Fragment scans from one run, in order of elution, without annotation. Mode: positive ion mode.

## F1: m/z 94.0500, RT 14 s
  71.0295, 999
  72.0282, 155
  80.0346, 248
  81.0334, 52

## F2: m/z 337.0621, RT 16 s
  62.9822, 29
  132.0037, 148
  138.0531, 63
  146.0192, 56
  160.0347, 29
  164.0295, 23
  175.0458, 74
  178.0090, 48
  203.0775, 122
  204.0249, 243
  205.0282, 17
  217.0562, 55
  221.0875, 53
  233.0511, 49
  247.0668, 59
  261.0459, 29
  279.0566, 143
  337.0622, 999

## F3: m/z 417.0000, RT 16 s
  62.9822, 50
  132.0036, 24
  199.9914, 318
  255.0331, 102
  269.0486, 57
  323.0204, 61
  337.0362, 57
  353.0313, 22
  359.0442, 89
  381.0261, 999
  382.0294, 123

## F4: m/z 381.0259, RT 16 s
  62.9822, 146
  132.0037, 59
  164.9303, 29
  171.9960, 38
  199.9914, 665
  200.9950, 32
  203.0534, 270
  204.0249, 29
  226.0065, 34
  255.0331, 232
  269.0487, 74
  295.0255, 27
  309.0414, 31
  323.0206, 135
  335.0207, 31
  337.0362, 126
  353.0312, 45
  381.0262, 999

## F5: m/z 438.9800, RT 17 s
  62.9822, 51
  199.9914, 55
  255.0331, 24
  381.0268, 129
  403.0081, 999
  404.0114, 125

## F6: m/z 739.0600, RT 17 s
  62.9822, 84
  80.9481, 999
  82.9451, 299
  90.9768, 77
  132.0038, 60
  135.0034, 290
  191.0408, 104
  199.9915, 658
  203.0537, 130
  204.0246, 75
  255.0336, 126
  269.0490, 302
  323.0209, 60
  337.0364, 142
  337.0619, 66
  359.0432, 204
  381.0269, 413
  403.0085, 310

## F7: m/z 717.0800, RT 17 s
  80.9481, 601
  82.9450, 178
  90.9767, 188
  96.9220, 297
  135.0034, 698
  191.0409, 144
  199.9916, 649
  203.0533, 178
  203.0775, 354
  204.0251, 276
  255.0331, 225
  269.0489, 428
  315.0803, 637
  337.0378, 182
  337.0621, 296
  359.0443, 999
  381.0265, 728
  403.0080, 557

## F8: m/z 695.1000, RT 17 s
  80.9481, 369
  82.9451, 112
  132.0035, 81
  135.0034, 498
  138.0532, 67
  191.0407, 114
  199.9914, 109
  203.0533, 135
  204.0248, 170
  269.0487, 270
  279.0565, 68
  287.0592, 100
  301.0384, 90
  315.0804, 232
  337.0622, 642
  359.0443, 999
  360.0474, 107
  403.0082, 349

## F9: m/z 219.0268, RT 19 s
  62.9822, 34
  80.9481, 31
  82.9451, 999
  85.0286, 31
  87.9771, 28
  90.9768, 340
  159.0506, 140
  162.0503, 40
  177.0615, 162
  203.0413, 21
  203.0534, 31

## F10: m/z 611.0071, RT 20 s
  62.9822, 43
  80.9481, 194
  82.9451, 63
  90.9768, 74
  135.0034, 999
  149.0189, 132
  150.9772, 20
  158.9642, 25
  176.0662, 111
  191.0409, 69
  203.0533, 208
  270.9780, 163
  315.0805, 80
  396.9909, 54
  403.0083, 283

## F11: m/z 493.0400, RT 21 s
  62.9822, 47
  90.9768, 35
  135.0033, 122
  149.0187, 20
  176.0662, 30
  220.9348, 31
  288.9233, 25
  375.0095, 122
  381.0133, 59
  396.9911, 31
  403.0081, 999
  404.0113, 153

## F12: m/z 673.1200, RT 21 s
  80.9480, 42
  132.0038, 34
  135.0033, 237
  149.0189, 70
  176.0664, 39
  199.9913, 105
  203.0534, 44
  203.0773, 44
  204.0249, 108
  221.0875, 34
  255.0334, 33
  279.0565, 45
  315.0802, 810
  316.0836, 102
  337.0621, 999
  338.0658, 96
  381.0271, 287
  403.0080, 154

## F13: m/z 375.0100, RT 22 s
  62.9822, 20
  135.0034, 222
  136.9504, 20
  162.9294, 34
  178.9608, 28
  205.9720, 92
  210.9896, 57
  229.0001, 25
  233.9668, 24
  277.0087, 21
  277.0455, 39
  303.0235, 26
  314.9879, 57
  317.0028, 27
  329.0027, 17
  331.0191, 66
  347.0145, 35
  375.0091, 999

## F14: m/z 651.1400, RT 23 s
  135.0035, 22
  182.0429, 27
  269.0488, 56
  287.0594, 22
  315.0803, 999
  316.0837, 110
  359.0453, 350
  360.0493, 38

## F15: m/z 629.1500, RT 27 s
  203.0774, 36
  204.0250, 66
  247.0669, 32
  279.0570, 39
  315.0804, 319
  316.0837, 30
  337.0638, 999
  338.0506, 34
  338.0659, 116

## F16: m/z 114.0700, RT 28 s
  56.9653, 52
  62.0243, 44
  71.0294, 999
  72.0282, 121
  80.0346, 163
  81.0334, 25
  100.0245, 64
  114.0665, 201

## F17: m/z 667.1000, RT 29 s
  72.0812, 21
  160.0606, 50
  182.0429, 39
  315.0804, 912
  316.0844, 101
  353.0272, 57
  375.0094, 999
  376.0129, 127

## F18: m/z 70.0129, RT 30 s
  53.0028, 274
  56.9653, 999
  58.5051, 35
  58.9983, 68
  59.5216, 293
  60.0220, 29
  67.5103, 132

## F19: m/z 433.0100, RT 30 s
  120.0811, 130
  299.0230, 392
  317.0339, 298
  331.0449, 259
  343.0126, 139
  343.0307, 223
  344.9922, 250
  350.0188, 150
  359.0252, 171
  361.0236, 156
  363.0031, 122
  379.0132, 208
  387.0019, 122
  396.9918, 199
  405.0133, 974
  414.9979, 330
  423.0236, 115
  433.0082, 999

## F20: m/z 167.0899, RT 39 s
  84.9599, 999
  102.9705, 222
  120.0812, 37
  120.9812, 94
  121.0845, 204
  125.9867, 32
  143.9973, 66

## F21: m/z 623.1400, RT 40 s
  199.0764, 22
  225.0551, 168
  243.0655, 226
  257.0748, 25
  261.0750, 31
  269.0446, 75
  287.0554, 318
  288.0587, 25
  305.0656, 119
  331.0452, 999
  332.0488, 103
  349.0555, 33

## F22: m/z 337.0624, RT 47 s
  62.9822, 42
  132.0037, 175
  138.0531, 70
  146.0193, 54
  160.0347, 43
  164.0293, 28
  175.0459, 80
  178.0090, 51
  182.0424, 22
  203.0776, 136
  204.0249, 311
  217.0562, 60
  221.0875, 58
  233.0512, 53
  247.0668, 74
  261.0463, 28
  279.0566, 152
  337.0625, 999

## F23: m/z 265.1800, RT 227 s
  51.0239, 32
  57.0703, 44
  68.9823, 42
  80.9481, 44
  81.0701, 66
  95.0491, 60
  95.0857, 96
  118.9250, 39
  122.0719, 71
  154.0868, 43
  224.1443, 43
  248.1293, 45
  265.1779, 999

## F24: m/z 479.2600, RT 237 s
  57.0339, 19
  93.0196, 19
  123.9761, 22
  129.0551, 25
  238.7373, 21
  274.0733, 19
  425.9101, 23
  479.2618, 999

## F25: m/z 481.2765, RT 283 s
  67.0547, 27
  69.0338, 40
  69.0703, 35
  81.0701, 46
  85.0283, 26
  95.0856, 43
  109.1013, 36
  111.0444, 24
  111.1170, 24
  126.8259, 25
  129.0548, 37
  135.1174, 29
  263.2373, 24
  286.8165, 24
  353.3084, 24
  359.3105, 27
  428.3112, 37
  481.2773, 999

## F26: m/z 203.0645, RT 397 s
  60.9513, 20
  72.0671, 19
  121.0437, 23
  126.0552, 33
  138.0556, 28
  161.0827, 38
  162.0665, 26
  162.1028, 36
  203.0645, 999

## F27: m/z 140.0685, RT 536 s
  56.9427, 34
  67.9351, 24
  70.9422, 55
  72.9374, 158
  74.0967, 596
  75.1000, 22
  90.9477, 81
  95.0855, 30
  98.0601, 23
  111.9685, 57
  112.9670, 28
  113.9640, 194
  114.0891, 38
  116.9664, 98
  116.9721, 206
  117.9459, 21
  131.9747, 83
  140.0686, 999

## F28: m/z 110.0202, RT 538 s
  56.9653, 77
  69.0451, 21
  72.9373, 25
  77.9990, 44
  79.0181, 82
  82.0653, 23
  83.0605, 29
  87.0041, 999
  88.0043, 102
  88.0233, 63
  96.0094, 121
  97.0097, 63

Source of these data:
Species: Mus musculus
Mass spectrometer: Q Exactive
Sample: time: 10 weeks; material: blood plasma
Data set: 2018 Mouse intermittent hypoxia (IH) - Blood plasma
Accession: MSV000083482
